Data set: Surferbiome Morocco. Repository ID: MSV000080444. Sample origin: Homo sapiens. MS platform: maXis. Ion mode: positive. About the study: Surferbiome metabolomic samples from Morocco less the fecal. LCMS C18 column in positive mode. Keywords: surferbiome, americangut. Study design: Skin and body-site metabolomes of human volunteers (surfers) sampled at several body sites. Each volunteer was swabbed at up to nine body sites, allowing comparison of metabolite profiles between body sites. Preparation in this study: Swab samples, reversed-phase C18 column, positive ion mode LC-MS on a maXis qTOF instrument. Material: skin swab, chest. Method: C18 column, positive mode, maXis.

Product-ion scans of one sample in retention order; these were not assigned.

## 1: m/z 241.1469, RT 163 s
very strong (> 70 %): [99.046; 125.099; 183.106; 223.144; 225.114]
strong (30–70 %): [97.069; 101.064; 111.053; 136.084; 143.107; 149.100; 161.099; 163.116; 167.111; 174.029; 179.110; 207.102; 218.104]

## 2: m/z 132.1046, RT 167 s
very strong (> 70 %): [132.105]
strong (30–70 %): [86.099]
medium (10–30 %): [86.116; 87.101; 91.055; 95.090]

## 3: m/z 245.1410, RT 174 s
very strong (> 70 %): [245.144]
strong (30–70 %): [227.129]
medium (10–30 %): [107.088; 111.049; 125.095; 129.057; 143.106; 157.109; 167.074; 167.104; 171.103; 189.119; 192.119; 198.125; 199.060; 204.095; 209.157; 228.136]

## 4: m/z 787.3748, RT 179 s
very strong (> 70 %): [327.161; 345.170]
strong (30–70 %): [137.060; 163.079; 245.136; 285.133; 295.135; 313.110; 328.165; 363.183]
medium (10–30 %): [125.060; 203.111; 211.124; 219.103; 227.130; 325.093; 347.198; 425.239]

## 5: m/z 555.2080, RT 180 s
very strong (> 70 %): [181.052]
medium (10–30 %): [182.057; 291.125; 325.095; 343.100]
weak (≤ 10 %): [159.084; 167.074; 193.087; 199.063; 213.041; 213.118; 308.107; 323.145; 325.162; 337.113; 340.131; 344.105; 349.094]

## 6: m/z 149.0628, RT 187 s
very strong (> 70 %): [149.062]
medium (10–30 %): [105.036]
weak (≤ 10 %): [92.921; 106.052; 108.088; 116.929; 126.011; 127.001; 147.183]

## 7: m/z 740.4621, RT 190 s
very strong (> 70 %): [740.466]
strong (30–70 %): [133.088]
medium (10–30 %): [125.065; 169.103; 177.114; 181.051; 221.137; 245.154; 263.164; 291.162; 323.151; 353.101; 395.204; 409.224; 431.168; 551.184; 618.009; 723.431]

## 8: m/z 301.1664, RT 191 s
very strong (> 70 %): [301.165]
strong (30–70 %): [97.068; 109.106; 111.045; 125.098; 127.079; 137.057; 181.124; 191.109; 203.108; 225.116; 227.067; 227.129; 265.143; 267.164; 268.164; 283.158; 285.171]

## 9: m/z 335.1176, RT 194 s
very strong (> 70 %): [230.074]
medium (10–30 %): [105.036]
weak (≤ 10 %): [149.062; 160.993; 207.056; 231.075; 267.057]

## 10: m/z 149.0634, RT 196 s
very strong (> 70 %): [149.064]
medium (10–30 %): [105.036]
weak (≤ 10 %): [106.039]

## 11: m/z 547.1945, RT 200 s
very strong (> 70 %): [337.108]
medium (10–30 %): [181.051; 233.081; 338.107]
weak (≤ 10 %): [182.054; 335.182; 337.164; 339.107]

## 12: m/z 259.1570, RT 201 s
very strong (> 70 %): [243.163; 259.160]
strong (30–70 %): [99.049; 109.101; 121.104; 137.042; 139.114; 141.888; 149.061; 177.140; 183.100; 190.141; 194.158; 211.139; 223.094; 225.149; 242.148; 247.169]

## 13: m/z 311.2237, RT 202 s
very strong (> 70 %): [107.089; 109.069; 113.060; 127.082; 161.099; 179.113; 277.143; 291.205; 292.167; 293.179; 294.217]
strong (30–70 %): [109.105; 119.088; 127.113; 145.102; 275.197; 293.155; 311.220]

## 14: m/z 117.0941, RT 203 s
very strong (> 70 %): [117.094]
medium (10–30 %): [75.048; 87.048; 89.061]

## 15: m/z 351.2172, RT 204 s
very strong (> 70 %): [351.216]
medium (10–30 %): [125.098; 211.150; 293.141; 332.224; 349.158; 349.203; 349.243]
weak (≤ 10 %): [164.120; 167.110; 207.144; 211.098; 235.096; 251.161; 272.130; 333.212; 333.298; 346.040]

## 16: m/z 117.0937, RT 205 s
very strong (> 70 %): [117.093]
strong (30–70 %): [89.062]
medium (10–30 %): [75.048; 81.070; 92.032]

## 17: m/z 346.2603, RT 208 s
very strong (> 70 %): [346.262]
strong (30–70 %): [99.046; 105.037; 107.089; 130.126; 182.060; 211.101; 293.214; 311.228; 328.246]
medium (10–30 %): [126.102; 137.064; 163.075; 169.092; 184.075; 293.167; 295.153; 331.183]

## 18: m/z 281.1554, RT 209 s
very strong (> 70 %): [107.051; 171.122; 211.076; 213.093; 281.152]
strong (30–70 %): [105.035; 107.089; 117.074; 131.098; 133.066; 191.094; 199.081; 227.127; 245.159; 262.072; 265.145]
medium (10–30 %): [125.095; 230.089]

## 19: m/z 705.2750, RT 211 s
very strong (> 70 %): [181.052]
medium (10–30 %): [177.095; 343.103]
weak (≤ 10 %): [91.055; 137.065; 151.077; 155.071; 163.077; 182.055; 199.062; 219.102; 221.120; 277.167; 363.175; 365.133; 365.205; 379.176; 389.184]

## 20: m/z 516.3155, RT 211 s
very strong (> 70 %): [133.089]
strong (30–70 %): [89.062; 199.126; 221.143]
medium (10–30 %): [165.095; 177.114; 178.117; 191.109; 239.150; 249.152; 252.133; 265.171; 267.183; 309.189; 363.156; 367.212; 501.297; 511.769]

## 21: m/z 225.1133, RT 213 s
very strong (> 70 %): [99.043; 127.078; 189.130]
strong (30–70 %): [109.104; 127.109; 129.935; 161.138; 165.097; 181.064; 191.126; 205.083; 206.111; 207.134; 209.120; 209.153; 211.063; 213.075; 219.209]

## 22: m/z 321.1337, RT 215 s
very strong (> 70 %): [321.134]
medium (10–30 %): [109.069; 139.119; 167.106; 265.145; 278.081]
weak (≤ 10 %): [90.056; 105.069; 107.088; 108.090; 112.115; 207.105; 220.134; 221.162; 223.111; 227.144; 249.164; 265.177]

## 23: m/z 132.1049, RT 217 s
very strong (> 70 %): [132.105]
strong (30–70 %): [86.099]
medium (10–30 %): [96.112; 103.062; 113.975]
weak (≤ 10 %): [91.960; 93.033; 105.069]

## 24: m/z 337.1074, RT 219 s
very strong (> 70 %): [337.107]
weak (≤ 10 %): [124.077; 135.083; 137.066; 137.096; 147.079; 152.073; 181.090; 208.148; 223.096; 226.111; 277.196; 290.175; 300.241; 317.122; 318.211; 335.143; 335.186]

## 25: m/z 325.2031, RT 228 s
very strong (> 70 %): [153.100; 187.080; 195.120; 251.138; 291.197; 309.171]
strong (30–70 %): [109.065; 135.051; 151.076; 151.094; 180.139; 245.165; 246.129; 279.169; 299.098; 306.100; 307.194; 308.089]

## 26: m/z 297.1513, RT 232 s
very strong (> 70 %): [211.076; 279.139]
strong (30–70 %): [91.057; 99.084; 121.104; 161.134; 174.097; 195.076; 209.124; 235.178; 237.090; 257.299; 259.178; 261.191; 277.173; 279.160; 281.175; 282.143]

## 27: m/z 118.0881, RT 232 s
very strong (> 70 %): [118.088]
medium (10–30 %): [91.053; 100.077]

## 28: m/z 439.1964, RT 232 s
very strong (> 70 %): [437.252; 437.292; 439.198]
strong (30–70 %): [209.119; 437.212]
medium (10–30 %): [109.068; 116.893; 137.063; 145.057; 163.124; 211.081; 225.125; 246.135; 255.177; 282.118; 294.800; 393.226; 403.266]

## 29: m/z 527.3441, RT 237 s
very strong (> 70 %): [112.090; 527.345]
strong (30–70 %): [101.064; 144.112; 149.061; 169.087; 193.132; 493.301; 510.320; 524.352; 525.234; 525.279]
medium (10–30 %): [182.092; 249.145; 311.185; 337.111; 473.285; 509.235]

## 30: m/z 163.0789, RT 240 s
very strong (> 70 %): [105.036; 163.079]
weak (≤ 10 %): [106.041]

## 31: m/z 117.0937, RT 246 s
very strong (> 70 %): [75.026]

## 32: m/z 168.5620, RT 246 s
very strong (> 70 %): [105.037]
strong (30–70 %): [106.039; 123.080; 125.071; 130.986; 148.048; 157.056; 160.907; 166.056]
medium (10–30 %): [77.038; 98.003; 115.007; 123.098; 125.095; 133.021; 141.989; 151.074; 160.993]

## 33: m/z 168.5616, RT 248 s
very strong (> 70 %): [105.036]
strong (30–70 %): [157.055]
medium (10–30 %): [106.037; 111.042; 115.045; 133.019; 141.055; 145.066; 150.057; 151.038; 166.055]
weak (≤ 10 %): [79.053; 115.009; 129.091; 157.139; 157.995; 160.988]

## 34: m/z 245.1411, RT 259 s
very strong (> 70 %): [245.144]
strong (30–70 %): [125.097; 189.117]
medium (10–30 %): [81.071; 97.065; 97.104; 105.036; 127.075; 133.106; 143.107; 145.090; 176.902; 181.129; 208.149; 227.134; 227.174; 242.104; 243.114]

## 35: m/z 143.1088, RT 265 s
very strong (> 70 %): [143.110]
medium (10–30 %): [83.049; 83.089; 95.960; 97.104; 107.090; 125.099; 126.103]

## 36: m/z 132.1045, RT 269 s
very strong (> 70 %): [86.099; 132.105]
medium (10–30 %): [87.101; 90.907]

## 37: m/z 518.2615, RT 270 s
very strong (> 70 %): [441.213]
strong (30–70 %): [159.111; 201.130; 227.130; 381.193; 442.218; 500.307]
medium (10–30 %): [109.068; 117.070; 143.087; 171.109; 189.165; 310.210; 321.172; 382.198; 440.226; 465.284; 497.254]

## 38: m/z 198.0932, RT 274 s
very strong (> 70 %): [198.094]
medium (10–30 %): [85.035; 91.059; 97.106; 105.037; 109.072; 109.109; 111.082; 139.117; 154.072; 170.113; 177.111; 184.066; 186.057; 196.099]
weak (≤ 10 %): [143.088; 158.008; 176.970]

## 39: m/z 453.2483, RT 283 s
very strong (> 70 %): [453.247]
strong (30–70 %): [233.084; 451.260]
medium (10–30 %): [125.098; 127.113; 209.121; 236.126; 251.166; 263.085; 336.164; 383.164; 386.213; 402.281; 415.239; 417.273; 434.255; 437.295; 451.186]

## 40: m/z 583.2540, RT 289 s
very strong (> 70 %): [337.108]
medium (10–30 %): [335.222; 338.112; 581.288]
weak (≤ 10 %): [97.102; 107.049; 183.101; 227.138; 259.165; 269.136; 339.112; 339.209; 407.212; 463.194; 565.355; 580.350; 581.212; 581.357]

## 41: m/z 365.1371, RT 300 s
very strong (> 70 %): [365.139]
medium (10–30 %): [122.099; 123.049; 135.021; 153.030; 222.153; 247.150; 309.179]
weak (≤ 10 %): [105.041; 123.080; 127.082; 163.131; 213.098; 227.141; 236.135; 308.690; 325.136; 330.214]

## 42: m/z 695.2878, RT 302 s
very strong (> 70 %): [695.287]
strong (30–70 %): [635.267]
medium (10–30 %): [99.043; 184.074; 253.161; 263.177; 353.227; 395.246; 488.265; 515.233; 575.242; 636.270; 693.361; 693.443]
weak (≤ 10 %): [125.084; 132.110; 223.140; 365.134]

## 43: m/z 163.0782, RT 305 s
very strong (> 70 %): [163.079]
strong (30–70 %): [105.036]
medium (10–30 %): [100.033; 106.043]
weak (≤ 10 %): [105.055; 129.129]

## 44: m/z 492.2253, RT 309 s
very strong (> 70 %): [163.078]
strong (30–70 %): [149.027; 149.062]
medium (10–30 %): [105.036; 117.093; 125.098; 150.064; 164.077; 185.128; 193.090; 221.117; 237.077; 295.120; 341.105; 369.133; 474.286; 475.207; 476.201]

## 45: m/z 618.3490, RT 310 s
very strong (> 70 %): [227.129; 415.239; 583.318]
strong (30–70 %): [125.097; 133.106; 149.062; 157.089; 158.088; 171.103; 228.141; 245.140; 393.143; 397.225; 413.217; 581.327; 584.318; 601.333]
medium (10–30 %): [598.334]

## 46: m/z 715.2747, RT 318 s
very strong (> 70 %): [177.057]
medium (10–30 %): [145.028; 178.061; 227.126]
weak (≤ 10 %): [137.064; 189.091; 190.118; 247.065; 327.161; 328.169; 395.147; 397.222; 402.256; 527.300; 694.428; 695.346; 712.382; 713.383]

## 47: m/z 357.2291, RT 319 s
very strong (> 70 %): [357.229]
strong (30–70 %): [105.036; 111.082; 157.086; 163.078; 175.100; 179.072]
medium (10–30 %): [135.083; 137.099; 171.111; 189.117; 197.082; 199.136; 213.111; 229.167; 319.267; 348.699; 355.284]

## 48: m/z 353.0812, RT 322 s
very strong (> 70 %): [353.080]
medium (10–30 %): [87.047; 103.080; 123.120; 134.119; 142.093; 149.063; 149.131; 159.118; 163.077; 170.126; 177.137; 248.142; 253.943; 259.190; 279.233; 335.174; 351.284]

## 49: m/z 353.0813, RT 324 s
very strong (> 70 %): [353.080]
medium (10–30 %): [97.103; 103.077; 105.039; 123.853; 165.979; 167.013; 168.114; 175.139; 205.122; 221.112; 233.164; 233.193; 278.177; 279.202; 335.214; 337.120; 337.237]

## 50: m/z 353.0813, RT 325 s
very strong (> 70 %): [353.079]
medium (10–30 %): [105.035; 121.106; 125.098; 163.078; 177.166; 182.154; 189.160; 195.104; 202.112; 209.162; 233.260; 237.110; 257.175; 267.701; 279.230; 335.225; 351.241]

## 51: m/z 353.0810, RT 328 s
very strong (> 70 %): [353.079]
medium (10–30 %): [103.080; 105.033; 109.101; 125.095; 160.088; 163.119; 175.145; 179.155; 199.114; 209.160; 249.044; 260.170; 309.221; 317.146; 318.220; 319.227; 333.266]

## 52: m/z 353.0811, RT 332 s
very strong (> 70 %): [353.078]
medium (10–30 %): [99.083; 101.059; 111.082; 124.088; 141.093; 144.093; 193.200; 195.150; 209.155; 213.124; 215.070; 221.085; 268.798; 331.204; 334.240; 337.195; 351.211]

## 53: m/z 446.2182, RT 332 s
very strong (> 70 %): [132.104]
medium (10–30 %): [130.161; 149.060; 201.149; 427.267]
weak (≤ 10 %): [86.100; 96.088; 133.107; 145.955; 151.113; 199.134; 245.137; 259.159; 263.202; 413.274; 427.347; 428.282; 428.311]

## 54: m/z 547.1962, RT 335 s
very strong (> 70 %): [337.108]
medium (10–30 %): [149.060; 233.080; 338.107; 545.357]
weak (≤ 10 %): [121.104; 227.131; 236.103; 245.142; 267.195; 269.190; 334.010; 337.182; 341.248; 387.652; 392.205; 533.875; 545.303]

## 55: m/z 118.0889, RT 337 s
very strong (> 70 %): [118.088]
medium (10–30 %): [91.053; 116.238]

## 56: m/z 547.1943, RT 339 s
very strong (> 70 %): [337.107]
medium (10–30 %): [109.105; 233.081; 338.111]
weak (≤ 10 %): [167.103; 185.092; 185.134; 215.126; 227.176; 263.246; 337.234; 390.290; 467.322; 509.323; 511.329; 544.338; 545.320; 545.369]

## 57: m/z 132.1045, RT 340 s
very strong (> 70 %): [86.099; 132.104]
medium (10–30 %): [86.011; 99.012; 115.086]
weak (≤ 10 %): [116.976]

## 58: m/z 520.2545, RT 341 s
very strong (> 70 %): [163.078]
strong (30–70 %): [117.094; 149.062; 164.079; 293.099]
medium (10–30 %): [150.062; 163.107; 184.079; 193.082; 193.118; 209.140; 241.214; 265.116; 337.121; 337.279; 359.171; 449.188; 517.319]

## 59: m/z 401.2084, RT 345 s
very strong (> 70 %): [401.206]
medium (10–30 %): [149.064; 197.136; 201.158; 287.200; 346.151; 383.301; 399.307]
weak (≤ 10 %): [105.036; 137.093; 175.116; 213.052; 220.110; 257.085; 269.180; 289.080; 345.148; 395.195]

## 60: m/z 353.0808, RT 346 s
very strong (> 70 %): [313.186; 331.196]
strong (30–70 %): [245.229; 351.121]
medium (10–30 %): [127.113; 135.083; 135.120; 139.114; 171.014; 209.118; 219.143; 281.165; 295.172; 307.260; 314.183; 335.286; 335.734; 351.209]
